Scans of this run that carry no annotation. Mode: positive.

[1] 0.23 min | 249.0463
{82.9963, 210}
{84.0419, 250}
{84.0790, 359}
{95.0594, 121}
{101.0060, 622}
{111.0025, 164}
{113.0059, 159}
{119.0168, 336}
{121.0137, 128}
{129.0013, 929}
{130.0836, 161}
{131.0169, 194}
{137.0258, 142}
{138.9639, 174}
{143.0165, 999}
{147.0121, 857}
{148.9581, 169}
{156.9726, 243}
{161.0279, 423}
{173.0279, 126}
{174.9812, 157}
{184.9694, 137}
{186.1102, 156}
{189.0242, 172}
{196.0955, 130}
{202.9798, 140}
{214.1052, 159}
{232.1166, 321}

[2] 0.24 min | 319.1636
{70.0637, 266}
{84.0437, 160}
{84.0790, 479}
{99.0432, 118}
{110.0696, 243}
{112.0826, 137}
{114.0635, 198}
{116.0687, 366}
{130.0853, 221}
{136.9297, 291}
{137.0428, 222}
{144.0624, 184}
{154.9391, 123}
{156.0709, 115}
{158.0891, 561}
{159.0729, 117}
{168.0738, 119}
{175.1176, 424}
{186.0851, 116}
{188.0926, 116}
{204.0969, 523}
{229.1190, 144}
{239.1033, 121}
{256.1288, 425}
{267.1353, 153}
{274.1385, 376}
{301.1513, 119}
{319.1590, 999}

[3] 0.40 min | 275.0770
{84.0429, 111}
{84.0786, 169}
{84.9561, 63}
{86.0967, 71}
{95.0577, 62}
{98.0924, 57}
{110.0693, 58}
{112.0737, 84}
{130.0861, 62}
{133.0735, 65}
{136.0762, 60}
{145.0733, 58}
{147.0892, 60}
{148.0809, 63}
{151.0911, 67}
{152.0454, 60}
{159.0263, 999}
{163.0826, 57}
{165.1008, 54}
{173.1047, 93}
{175.0990, 55}
{176.0782, 209}
{190.9854, 57}
{218.9724, 57}
{230.1379, 83}
{232.0699, 64}
{246.1194, 64}
{273.1565, 85}

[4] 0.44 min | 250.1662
{81.0330, 71}
{84.0797, 144}
{95.0560, 68}
{98.0936, 48}
{100.1102, 93}
{105.0679, 46}
{110.0720, 45}
{116.0688, 60}
{120.0785, 66}
{123.0458, 52}
{130.1218, 48}
{134.0599, 72}
{137.0439, 913}
{138.0483, 47}
{144.0637, 79}
{148.0763, 45}
{152.0687, 81}
{154.1213, 66}
{161.0692, 68}
{170.1149, 50}
{172.1329, 79}
{173.0931, 47}
{176.0895, 277}
{214.1434, 192}
{215.1499, 56}
{232.0985, 47}
{232.1533, 999}
{233.1558, 134}

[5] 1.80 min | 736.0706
{115.0337, 129}
{622.0291, 92}
{644.0090, 999}
{645.0109, 155}

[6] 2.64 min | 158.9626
{72.9358, 59}
{89.0366, 187}
{116.0484, 999}
{117.0305, 95}
{133.9752, 63}
{142.9854, 74}
{143.9782, 47}
{144.0424, 495}

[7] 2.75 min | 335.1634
{84.0792, 165}
{108.0399, 65}
{120.0781, 149}
{127.0838, 93}
{135.0529, 224}
{173.0736, 88}
{189.1023, 110}
{230.0842, 63}
{235.1061, 999}
{236.1095, 90}
{238.1240, 376}
{271.1013, 61}
{276.8868, 70}
{312.9128, 61}

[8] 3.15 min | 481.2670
{84.0814, 108}
{96.0806, 49}
{110.0686, 88}
{116.0709, 63}
{118.0666, 47}
{120.0784, 112}
{129.1004, 60}
{130.0838, 89}
{132.0750, 46}
{136.0726, 90}
{171.0750, 58}
{211.1412, 52}
{307.0968, 52}
{315.1714, 62}
{481.2602, 999}

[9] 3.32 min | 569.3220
{86.0942, 25}
{110.0681, 21}
{116.0687, 21}
{120.0793, 19}
{128.0686, 19}
{180.0616, 20}
{185.1620, 38}
{197.1301, 17}
{213.1235, 24}
{213.1585, 31}
{245.1107, 152}
{360.1658, 17}
{389.0835, 17}
{533.2362, 18}
{569.3146, 999}

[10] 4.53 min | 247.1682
{88.0727, 825}
{102.0893, 696}
{106.0848, 570}
{124.0846, 544}
{131.0033, 206}
{148.0831, 353}
{182.0367, 246}
{202.2151, 260}
{228.2304, 999}

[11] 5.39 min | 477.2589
{159.1149, 43}
{395.2222, 82}
{413.2332, 133}
{431.2462, 714}
{432.2470, 124}
{449.2549, 999}
{450.2574, 295}
{451.2567, 68}
{454.2813, 43}
{475.3321, 40}

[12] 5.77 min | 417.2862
{91.0528, 17}
{107.0836, 46}
{115.0520, 11}
{117.0668, 11}
{119.0836, 378}
{120.0872, 47}
{129.0525, 11}
{133.0628, 18}
{135.0784, 53}
{187.1399, 9}
{342.2976, 11}
{417.2815, 999}

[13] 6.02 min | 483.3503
{435.2475, 373}
{437.2619, 999}
{438.2651, 498}

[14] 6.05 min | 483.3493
{299.2587, 38}
{338.8126, 42}
{423.1693, 46}
{435.2478, 92}
{437.2633, 393}
{438.2642, 106}
{483.3441, 999}

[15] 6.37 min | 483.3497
{132.9270, 33}
{188.9200, 30}
{224.9302, 30}
{481.3285, 374}
{483.3434, 999}

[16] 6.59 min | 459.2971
{95.0851, 32}
{107.0825, 39}
{109.0990, 40}
{119.0833, 37}
{133.0991, 37}
{145.0974, 32}
{149.0959, 101}
{149.1300, 23}
{159.1172, 30}
{171.1181, 23}
{173.1310, 44}
{175.1458, 26}
{177.1606, 30}
{185.1322, 55}
{187.1472, 63}
{189.1606, 76}
{199.1475, 33}
{217.1579, 34}
{227.1763, 34}
{231.1378, 38}
{232.1411, 23}
{233.1537, 39}
{245.1520, 33}
{337.2518, 22}
{401.2866, 136}
{402.2907, 32}
{411.3290, 29}
{459.2921, 999}

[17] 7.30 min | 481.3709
{121.1002, 41}
{131.0838, 69}
{133.0991, 93}
{135.1131, 77}
{161.1301, 109}
{163.1461, 61}
{175.1473, 76}
{201.1660, 49}
{203.1795, 117}
{215.1776, 76}
{221.1932, 53}
{233.1865, 65}
{294.8868, 42}
{372.8528, 41}
{423.3600, 283}
{424.3618, 57}
{441.3623, 52}
{481.3651, 999}

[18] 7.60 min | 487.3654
{263.0446, 79}
{319.1106, 85}
{375.1676, 168}
{487.3583, 999}

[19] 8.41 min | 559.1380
{98.9186, 15}
{226.9498, 14}
{559.1305, 999}

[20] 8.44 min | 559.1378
{137.0550, 20}
{226.9529, 29}
{357.0607, 25}
{559.1298, 999}

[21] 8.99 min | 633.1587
{223.0636, 8}
{282.0455, 8}
{285.0086, 10}
{301.0540, 8}
{356.0676, 8}
{357.0623, 16}
{361.0274, 13}
{633.1504, 999}

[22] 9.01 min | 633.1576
{184.8859, 10}
{223.0655, 9}
{267.1165, 7}
{355.0721, 18}
{357.0675, 22}
{633.1501, 999}

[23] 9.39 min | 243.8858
{107.0613, 62}
{115.9617, 77}
{124.0847, 999}
{133.9736, 73}
{148.0841, 241}
{165.1131, 110}
{192.8714, 66}
{210.8825, 100}
{228.8934, 90}
{230.8756, 47}

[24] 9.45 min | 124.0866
{77.0379, 55}
{79.0501, 52}
{106.0633, 249}
{108.0701, 59}
{120.0796, 109}
{121.0855, 287}
{122.0943, 999}
{124.0856, 191}

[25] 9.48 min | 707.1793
{339.2397, 15}
{343.0099, 18}
{446.7103, 19}
{705.4760, 15}
{707.1707, 999}

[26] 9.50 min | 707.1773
{149.0429, 6}
{184.8862, 14}
{223.0596, 5}
{225.0545, 5}
{270.9758, 6}
{283.0485, 10}
{284.8127, 6}
{285.0112, 10}
{299.0602, 8}
{355.0749, 10}
{356.0746, 8}
{357.0693, 24}
{358.0663, 5}
{359.0272, 9}
{361.0243, 8}
{372.0995, 6}
{707.1686, 999}

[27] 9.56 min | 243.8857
{107.0600, 127}
{116.9701, 52}
{117.9737, 52}
{124.0845, 999}
{133.9702, 76}
{148.0864, 160}
{161.0778, 60}
{165.1120, 78}
{212.8788, 80}

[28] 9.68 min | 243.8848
{74.9342, 90}
{83.0587, 69}
{107.0605, 55}
{115.9620, 99}
{124.0847, 999}
{133.9730, 138}
{148.0857, 113}
{165.1138, 91}
{174.8624, 73}
{185.0845, 67}
{192.8744, 90}
{210.8807, 154}
{212.8774, 57}
{230.8821, 74}

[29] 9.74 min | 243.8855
{124.0855, 999}
{133.9728, 57}
{143.9672, 62}
{148.0854, 301}
{165.1112, 92}
{185.0833, 77}
{192.8695, 73}
{202.8694, 53}
{208.8806, 73}
{210.8798, 80}
{228.8929, 122}

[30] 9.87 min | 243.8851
{74.9369, 89}
{95.0849, 66}
{115.9616, 173}
{116.9667, 54}
{124.0854, 999}
{135.9684, 101}
{148.0835, 130}
{165.1121, 60}
{192.8709, 151}
{200.8654, 62}
{202.8641, 89}
{208.8835, 70}
{211.8804, 55}
{220.8655, 77}
{228.8939, 63}

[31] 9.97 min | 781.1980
{115.9625, 8}
{149.0415, 9}
{197.0763, 7}
{216.9202, 7}
{223.0620, 22}
{224.0609, 10}
{266.9982, 11}
{281.0509, 17}
{284.8156, 12}
{285.0072, 14}
{286.0097, 11}
{287.0117, 10}
{299.0605, 21}
{300.0644, 16}
{301.0620, 12}
{343.0137, 9}
{355.0687, 61}
{356.0665, 48}
{357.0681, 56}
{358.0676, 15}
{359.0287, 18}
{359.0660, 9}
{360.0230, 12}
{372.0934, 15}
{373.0951, 13}
{415.0351, 7}
{431.0881, 17}
{781.1884, 999}

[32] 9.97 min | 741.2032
{147.0652, 171}
{149.0434, 279}
{151.0389, 85}
{165.0783, 64}
{167.0534, 197}
{207.0287, 67}
{221.0798, 145}
{222.0820, 82}
{225.0443, 188}
{239.0912, 400}
{240.0958, 79}
{281.0506, 504}
{283.0294, 65}
{285.0102, 155}
{286.0088, 68}
{299.0616, 999}
{300.0611, 298}
{301.0585, 134}
{341.0162, 185}
{344.9719, 112}
{345.9745, 63}
{355.0685, 200}
{359.0275, 473}
{360.0258, 261}
{361.0266, 132}
{415.0351, 329}
{429.0834, 166}
{503.1020, 63}

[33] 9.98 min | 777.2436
{149.0408, 82}
{223.0619, 243}
{224.0596, 80}
{225.0568, 51}
{266.9956, 59}
{281.0486, 148}
{285.0099, 204}
{286.0042, 83}
{287.0049, 59}
{297.0821, 133}
{299.0587, 380}
{300.0584, 90}
{303.0238, 52}
{341.0163, 104}
{355.0689, 999}
{356.0701, 388}
{357.0674, 197}
{359.0264, 255}
{360.0267, 132}
{361.0273, 66}
{371.0998, 293}
{372.1003, 117}
{373.0994, 56}
{429.0873, 225}
{430.0921, 102}
{431.0879, 111}
{445.1152, 72}
{503.1073, 50}

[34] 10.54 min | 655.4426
{137.0565, 9}
{197.0787, 12}
{255.1325, 30}
{268.1232, 9}
{273.1454, 11}
{417.2327, 17}
{418.2503, 13}
{443.2893, 17}
{445.2711, 213}
{446.2736, 67}
{447.2761, 12}
{460.2950, 699}
{461.2961, 218}
{462.3052, 32}
{478.3053, 16}
{479.3170, 9}
{655.4332, 999}

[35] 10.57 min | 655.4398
{181.0803, 22}
{209.0787, 22}
{255.1305, 32}
{271.1141, 19}
{309.1331, 20}
{417.2375, 28}
{443.2946, 34}
{445.2713, 172}
{446.2754, 45}
{447.2723, 30}
{460.2940, 850}
{461.2999, 217}
{462.2984, 27}
{478.3059, 35}
{655.4321, 999}

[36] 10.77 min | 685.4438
{137.0549, 54}
{190.9007, 62}
{211.0903, 73}
{261.0724, 50}
{683.4341, 57}
{685.4369, 999}

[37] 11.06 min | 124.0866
{62.9279, 45}
{77.0376, 85}
{79.0551, 62}
{80.0567, 45}
{83.0590, 50}
{106.0647, 201}
{107.0703, 229}
{121.0858, 360}
{122.0939, 999}
{124.0851, 204}

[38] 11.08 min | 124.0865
{77.0379, 63}
{79.0521, 101}
{80.0564, 50}
{81.0694, 71}
{95.0481, 71}
{106.0642, 273}
{107.0703, 364}
{120.0787, 89}
{121.0864, 261}
{122.0940, 999}
{124.0836, 95}

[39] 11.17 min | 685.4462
{90.9738, 999}
{158.9620, 481}
{181.0831, 539}
{191.0290, 397}
{209.0746, 347}
{226.9567, 376}
{237.1120, 451}
{251.1245, 351}

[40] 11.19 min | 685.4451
{683.5894, 6}
{685.4371, 999}

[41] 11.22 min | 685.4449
{685.4374, 999}

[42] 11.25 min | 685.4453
{685.4366, 999}

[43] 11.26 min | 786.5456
{122.0943, 227}
{123.0980, 27}
{124.0848, 999}
{125.0856, 86}
{158.9621, 26}
{216.9219, 42}
{439.2016, 54}
{495.2685, 303}
{496.2744, 103}
{551.3260, 342}
{552.3492, 76}
{553.3334, 35}
{607.3931, 245}
{608.3995, 129}
{663.4532, 207}
{664.4631, 176}
{783.4014, 25}

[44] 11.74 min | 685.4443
{90.9746, 35}
{179.0649, 27}
{216.9180, 44}
{226.9548, 55}
{309.1361, 26}
{683.3642, 21}
{683.4907, 19}
{683.6285, 23}
{685.4362, 999}

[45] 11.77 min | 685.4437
{80.9464, 19}
{158.9619, 58}
{216.9197, 70}
{221.1156, 23}
{226.9509, 27}
{685.4363, 999}

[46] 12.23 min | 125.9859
{57.9354, 58}
{81.9349, 56}
{84.9578, 999}
{98.9592, 49}
{100.9578, 39}
{101.9459, 135}
{102.9674, 60}
{116.9700, 188}
{118.9660, 60}

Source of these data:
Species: Mus musculus
Acquired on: maXis
Study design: Tyrosine hydroxylase (TH)-expressing gut-associated neurons in mice were chemogenetically activated with an excitatory DREADD and C21, compared with control virus mice. Fecal samples were collected before and during treatment, and cecal contents at the end, for untargeted metabolomics.
This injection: genotype: TH-Cre; material: feces; time: day 1 of C21; treatment: activating DREADD virus with C21
Keywords: mouse, enteric nervous system
